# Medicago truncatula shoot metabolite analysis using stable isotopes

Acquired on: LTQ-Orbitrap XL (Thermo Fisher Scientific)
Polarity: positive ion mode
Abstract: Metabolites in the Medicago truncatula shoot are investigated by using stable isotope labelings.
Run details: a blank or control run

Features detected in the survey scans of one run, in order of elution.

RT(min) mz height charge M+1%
36.37 435.251 1.0e4 - -
36.37 188.611 9.5e3 - -
36.40 145.123 2.0e4 - -
36.40 407.256 1.8e4 - -
36.40 699.498 1.4e4 - -
36.40 292.206 1.2e4 - -
36.40 304.212 1.1e4 - -
36.40 374.244 1.1e4 - -
36.40 773.553 1.0e4 - -
36.40 406.281 9.5e3 - -
36.40 151.112 9.3e3 - -
36.40 205.642 9.2e3 - -
36.44 127.112 1.5e4 - -
36.44 396.228 1.4e4 - -
36.44 377.292 1.1e4 - -
36.44 756.629 1.0e4 - -
36.48 758.548 1.5e4 - -
36.48 801.678 1.1e4 - -
36.51 121.101 1.1e4 - -
36.55 411.770 1.5e4 - -
36.55 251.128 1.3e4 - -
36.55 220.629 1.3e4 - -
36.55 480.281 1.1e4 - -
36.55 127.039 1.1e4 - -
36.55 343.212 9.7e3 - -
36.59 309.207 1.4e4 - -
36.59 111.081 1.3e4 - -
36.59 179.064 1.2e4 - -
36.59 341.197 1.2e4 - -
36.59 179.107 1.0e4 - -
36.63 449.267 1.5e4 - -
36.63 226.159 1.2e4 - -
36.63 267.159 1.2e4 - -
36.63 358.223 1.1e4 - -
36.63 329.197 9.9e3 - -
36.63 633.377 9.2e3 - -
36.66 115.075 1.8e4 - -
36.66 377.739 1.6e4 - -
36.66 390.213 1.3e4 - -
36.66 353.194 9.5e3 - -
